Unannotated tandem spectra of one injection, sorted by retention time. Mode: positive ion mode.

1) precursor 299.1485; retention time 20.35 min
164.904   100; 281.196   39; 134.950   22; 263.190   11; 147.026   10; 128.912   9; 239.042   7; 253.176   7; 198.967   5; 119.036   5; 202.943   5; 169.046   5; 197.173   4; 211.179   4

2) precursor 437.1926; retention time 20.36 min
303.072   100; 304.144   22; 407.225   7; 408.137   4

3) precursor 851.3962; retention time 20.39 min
437.164   100; 438.248   77

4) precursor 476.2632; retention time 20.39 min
432.902   100; 458.997   56; 416.108   51; 431.146   44; 458.106   23; 432.045   22; 414.834   19; 214.129   16; 385.815   15; 331.060   13; 438.745   13; 464.396   10; 307.067   8; 255.241   8

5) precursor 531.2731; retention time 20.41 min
235.178   100; 411.126   88; 219.939   60; 307.035   58; 397.068   40; 237.155   38; 243.009   25; 229.103   20; 261.098   15; 276.967   15; 484.789   15; 253.117   14; 487.077   13; 335.353   13

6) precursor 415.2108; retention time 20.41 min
118.926   100; 119.932   69; 297.056   50; 121.078   24; 296.122   21; 295.143   20; 399.257   18; 134.023   15; 133.015   13; 248.027   13; 278.102   10; 398.363   9; 281.052   8; 252.269   8

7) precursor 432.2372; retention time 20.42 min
367.245   100; 417.091   60; 300.173   31; 300.758   6; 416.188   3

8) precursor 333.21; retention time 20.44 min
315.172   100; 297.281   28; 149.030   24; 269.233   15; 279.187   11; 250.204   11; 255.202   10; 301.304   9; 155.056   8; 105.056   8; 287.245   7; 318.255   6; 119.055   5; 213.031   5

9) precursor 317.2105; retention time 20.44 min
299.182   100; 281.120   17; 187.226   16; 263.271   14; 136.979   13; 119.065   11; 243.126   8; 189.130   7; 271.184   7; 197.207   7; 237.101   6; 171.037   5; 151.001   5; 207.022   4

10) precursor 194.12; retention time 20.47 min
166.057   100; 152.916   22; 178.963   19; 134.955   7

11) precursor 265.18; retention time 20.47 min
247.064   100; 177.068   52; 229.243   13; 159.119   9; 161.136   9; 149.128   9; 218.985   5; 100.033   5; 199.114   5; 215.095   4; 179.095   3

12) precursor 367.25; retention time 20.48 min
349.088   100; 331.175   32; 314.226   29; 326.177   26; 160.962   21; 350.053   18; 325.277   16; 309.341   15; 284.343   15; 258.288   14; 278.080   14; 321.152   13; 313.227   12; 321.992   12

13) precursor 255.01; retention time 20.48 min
87.905   100; 237.111   49; 213.146   15; 130.069   13; 213.793   9; 133.136   9; 171.049   9; 123.078   9; 205.158   8; 195.109   7; 211.100   6; 155.025   5; 121.007   4; 149.159   4

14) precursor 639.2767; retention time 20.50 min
621.064   100; 592.941   77; 553.321   31; 620.459   20; 353.089   16; 219.089   12; 230.893   6; 542.546   4

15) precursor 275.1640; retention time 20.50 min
257.056   100; 239.218   27; 159.021   17; 173.072   17; 157.135   16; 147.106   11; 207.154   11; 129.116   10; 215.017   10; 230.060   9; 233.234   9; 197.098   7; 142.989   7; 221.112   6

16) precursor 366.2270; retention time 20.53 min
313.180   100; 331.149   43; 295.259   41; 267.030   39; 249.183   31; 277.123   26; 285.234   21; 187.137   19; 271.216   16; 259.213   14; 253.110   14; 225.053   13; 235.202   13; 261.226   12

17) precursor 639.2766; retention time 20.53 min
622.387   100; 414.193   96; 446.273   77; 580.969   64; 558.534   54; 361.176   40; 345.422   25; 559.338   24; 404.945   19; 522.702   18; 504.444   12; 621.528   11; 518.944   10; 594.776   10

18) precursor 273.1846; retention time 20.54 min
227.923   100; 255.052   81; 133.065   31; 167.066   24; 213.232   14; 227.077   11; 185.042   11; 237.067   8; 256.060   7; 241.108   6; 171.048   5; 173.199   5; 249.285   4; 257.111   4

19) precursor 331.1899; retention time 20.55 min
313.067   100; 295.151   29; 285.198   10; 249.210   9; 277.164   9; 259.211   8; 185.140   7; 271.216   6; 199.066   5; 187.105   5; 251.118   5; 303.128   5; 243.150   4; 299.116   4

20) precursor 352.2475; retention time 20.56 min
335.023   100; 334.231   70; 299.253   67; 317.227   46; 281.156   37; 322.169   28; 257.233   23; 263.298   19; 282.143   14; 311.262   13; 285.183   12; 205.115   12; 271.119   11; 306.990   11

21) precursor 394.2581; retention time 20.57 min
376.185   100; 286.040   31; 352.983   27; 282.000   19; 120.922   16; 314.348   16; 331.074   16; 243.116   11; 377.187   11; 258.864   10; 152.984   10; 263.124   9; 199.076   9; 322.669   9

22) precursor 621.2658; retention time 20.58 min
305.248   100; 317.091   84; 602.989   62; 511.242   48; 339.243   29; 303.000   21; 438.132   20; 493.125   20; 207.258   19; 231.176   19; 245.116   18; 475.433   18; 281.039   18; 279.292   18

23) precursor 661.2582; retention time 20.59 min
507.279   100; 339.036   34; 643.226   26; 569.278   11; 321.035   7; 345.188   5; 508.241   3

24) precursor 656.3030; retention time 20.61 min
468.725   100; 638.875   52; 433.306   40; 649.008   37; 584.365   27; 620.564   25; 611.380   23; 563.406   20; 595.618   15; 472.454   9

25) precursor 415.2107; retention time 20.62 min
118.970   100; 295.118   50; 397.185   26; 133.075   21; 277.051   11; 279.170   10; 127.015   8; 145.033   6; 294.321   6; 151.075   6; 385.252   5; 383.072   5; 250.940   5; 247.085   4

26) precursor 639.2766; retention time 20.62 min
623.221   100; 434.265   50; 624.134   25; 555.420   24; 208.261   17; 595.282   13; 591.536   13; 372.977   12; 602.067   11; 515.403   10; 584.623   10; 560.047   8; 552.955   7; 558.635   7

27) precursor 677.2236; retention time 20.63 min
523.157   100; 287.094   85; 585.163   79; 355.104   51; 274.991   34; 621.250   32; 293.131   18; 447.051   10; 659.258   8; 515.219   8; 428.992   7; 467.292   6; 458.871   6; 346.760   4

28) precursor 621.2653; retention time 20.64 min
306.231   100; 305.159   81; 476.211   64; 529.826   52; 317.173   44; 604.364   41; 612.702   41; 590.038   38; 573.843   38; 213.961   36; 511.278   33; 384.251   32; 240.285   29; 321.137   28

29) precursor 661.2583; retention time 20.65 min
507.201   100; 508.245   83; 338.969   39; 644.218   18; 570.356   17; 569.209   14; 340.076   12; 643.226   11; 321.041   11; 345.031   5; 597.954   5; 609.378   3

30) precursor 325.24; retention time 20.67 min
155.044   100; 269.060   94; 251.137   35; 268.151   24; 223.241   20; 307.148   19; 197.168   10; 121.072   6; 233.133   4; 215.222   4

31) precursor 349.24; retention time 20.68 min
331.159   100; 313.272   28; 281.247   16; 317.288   8; 274.885   7; 243.287   7; 249.178   7; 322.093   5; 113.119   4; 299.335   4; 269.131   4; 225.049   3; 285.097   3; 233.058   3

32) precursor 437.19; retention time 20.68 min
303.014   100; 391.077   46; 373.033   16; 396.941   12; 391.984   12; 418.857   11; 399.164   10; 331.015   8; 218.847   8; 374.090   6; 298.994   6; 306.939   6; 377.082   5; 355.399   5

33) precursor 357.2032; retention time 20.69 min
339.195   100; 321.154   33; 259.202   31; 338.363   26; 275.233   23; 315.802   21; 311.147   20; 270.114   18; 301.113   16; 269.037   15; 179.113   12; 315.129   11; 276.234   10; 288.964   10

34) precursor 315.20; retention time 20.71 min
297.153   100; 185.130   26; 279.301   21; 201.183   15; 193.038   7; 261.132   7; 269.051   6; 251.174   6; 255.239   6; 143.119   5; 195.007   5; 240.976   5; 159.120   5; 231.071   5

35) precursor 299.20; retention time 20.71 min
281.123   100; 263.213   69; 253.150   39; 257.161   17; 197.114   17; 271.212   16; 185.063   14; 171.035   14; 258.095   11; 299.203   10; 157.150   9; 237.218   9; 215.245   8; 207.106   8

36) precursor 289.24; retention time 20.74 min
271.197   100; 253.176   32; 231.118   22; 220.846   21; 108.869   21; 260.914   19; 239.243   18; 147.166   16; 287.245   15; 262.237   15; 243.026   14; 211.085   12; 249.131   11; 188.973   9

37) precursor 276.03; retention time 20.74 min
234.768   100; 258.145   32; 257.270   26; 170.021   18; 228.943   16; 159.094   14; 248.168   12; 161.861   12; 216.149   11; 191.079   9; 153.155   9; 234.227   8; 223.095   7; 160.149   7

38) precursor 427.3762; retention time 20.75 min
268.961   100; 286.957   41; 381.181   15; 128.989   13; 251.304   11; 315.313   10; 385.803   9; 212.904   6; 360.056   5; 382.002   5; 358.313   5; 408.914   5; 148.931   4; 391.246   4

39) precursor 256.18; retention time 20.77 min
212.087   100; 238.020   82; 211.049   52; 197.116   41; 198.031   34; 237.173   25; 213.158   25; 214.145   21; 200.045   20; 199.111   14; 169.081   11; 214.936   10; 210.072   10; 195.002   9

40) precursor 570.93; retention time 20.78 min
316.916   100; 553.093   20; 348.857   17; 368.092   15; 552.372   14; 483.375   8; 516.734   8; 547.299   8; 357.796   7; 425.174   6; 343.129   6; 329.033   6; 375.110   4; 434.255   4

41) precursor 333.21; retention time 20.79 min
148.976   100; 315.057   78; 297.105   37; 287.155   25; 273.016   24; 255.232   17; 229.158   14; 310.764   9; 249.311   8; 116.971   6; 216.844   6; 304.217   6; 210.925   5; 201.193   5

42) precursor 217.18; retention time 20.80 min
199.055   100; 184.953   35; 175.900   31; 156.928   25; 171.089   20; 110.998   16; 174.902   15; 195.991   13; 127.100   11; 123.017   9; 208.142   7; 200.115   7; 115.099   7; 202.961   6

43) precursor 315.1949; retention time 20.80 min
299.195   100; 281.182   35; 263.250   20; 271.157   13; 196.961   8; 203.143   6; 144.988   6; 253.136   5; 171.071   4; 288.333   4; 211.212   4; 256.800   4; 237.051   4; 189.180   3

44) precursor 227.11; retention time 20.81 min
209.025   100; 159.018   6; 185.036   5; 94.930   4; 143.976   4; 100.029   3

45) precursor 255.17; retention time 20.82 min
211.084   100; 237.132   83; 197.163   38; 199.108   31; 213.127   26; 96.997   10; 212.046   8; 185.136   8; 195.059   7; 143.187   5; 209.171   5; 118.992   5; 157.054   4; 159.060   4

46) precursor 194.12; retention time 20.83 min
166.031   100; 152.807   71; 134.935   38; 179.032   16; 152.122   14; 57.929   5; 177.087   4; 181.828   4; 176.146   4

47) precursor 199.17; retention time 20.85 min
110.951   100; 157.953   25; 181.105   20; 82.986   9; 157.004   8; 80.938   6; 98.065   4; 178.184   4; 108.105   4; 83.960   3; 106.985   3; 128.100   3; 115.085   3; 93.040   3

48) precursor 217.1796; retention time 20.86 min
200.060   100; 176.851   71; 112.072   34; 176.133   16; 200.999   13; 174.871   8; 122.927   6; 186.223   6; 162.091   5; 203.095   5; 168.979   5; 173.123   4; 172.005   3; 191.040   3

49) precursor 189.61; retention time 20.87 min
169.009   100; 148.995   21; 156.870   21; 171.204   17; 148.036   16; 177.876   13; 147.042   10; 162.197   9; 171.840   8; 155.979   5; 97.065   5; 129.104   5; 133.077   4; 145.143   4

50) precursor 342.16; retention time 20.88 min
301.082   100; 297.082   52; 324.198   27; 279.234   22; 299.346   21; 287.286   17; 325.273   14; 203.048   12; 318.064   10; 283.174   10; 261.094   9; 326.072   8; 225.090   7; 286.177   7

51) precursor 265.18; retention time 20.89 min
247.121   100; 229.183   19; 123.125   10; 185.078   9; 201.241   8; 177.160   8; 183.207   7; 237.051   6; 165.146   6; 135.016   5; 132.831   5; 215.120   4; 99.940   4; 222.917   4

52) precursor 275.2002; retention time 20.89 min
257.180   100; 239.159   70; 215.107   43; 173.155   35; 229.088   22; 183.201   19; 213.180   13; 147.089   12; 161.066   12; 211.138   11; 200.980   11; 159.033   10; 187.157   9; 168.914   9

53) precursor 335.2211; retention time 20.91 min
317.111   100; 299.285   76; 289.222   21; 281.189   16; 204.906   15; 263.046   13; 200.844   11; 246.104   11; 293.926   9; 257.098   7; 307.159   7; 219.214   7; 318.136   6; 195.010   6

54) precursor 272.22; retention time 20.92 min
255.159   100; 226.908   85; 254.261   33; 225.967   21; 227.904   13; 244.026   7; 214.174   5; 236.230   5; 121.145   4; 213.005   3

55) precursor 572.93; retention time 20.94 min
318.827   100; 555.134   31; 554.412   21; 316.893   10; 351.246   7; 291.149   6; 563.814   6; 531.332   5; 537.167   5; 336.390   5; 470.511   5; 388.200   4; 248.166   4; 507.981   4

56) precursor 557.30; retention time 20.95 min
331.239   100; 538.975   85; 511.342   43; 470.274   40; 288.974   35; 540.044   34; 449.079   21; 496.811   20; 475.537   20; 436.365   18; 420.703   14; 390.707   11; 520.949   7; 362.391   5

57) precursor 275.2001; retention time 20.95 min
259.102   100; 241.068   42; 236.009   41; 171.133   38; 235.257   34; 230.988   31; 175.115   24; 223.108   23; 221.190   22; 178.213   19; 196.965   18; 106.968   18; 183.167   18; 181.189   13

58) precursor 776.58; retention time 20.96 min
759.122   100; 741.240   67; 696.814   61; 533.313   34; 503.236   33; 694.869   32; 523.072   24; 552.285   24; 566.704   18; 726.083   4

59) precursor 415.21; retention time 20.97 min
118.992   100; 397.215   61; 295.244   50; 396.426   42; 378.919   37; 251.060   21; 369.271   21; 357.325   21; 279.097   19; 276.868   18; 398.071   15; 274.926   15; 345.182   15; 302.096   9

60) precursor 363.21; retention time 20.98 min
344.995   100; 327.141   41; 322.004   26; 285.177   20; 261.028   17; 335.173   16; 199.195   15; 307.176   14; 265.950   11; 205.159   11; 295.088   11; 302.999   10; 317.310   10; 254.236   8

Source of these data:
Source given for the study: sea water
Instrument: TSQ Vantage (Thermo Scientific)
Setting: coastal bay, surface water
Material: surface seawater
Method: reverse phase LC, TSQ Vantage SRM, ESI
Study: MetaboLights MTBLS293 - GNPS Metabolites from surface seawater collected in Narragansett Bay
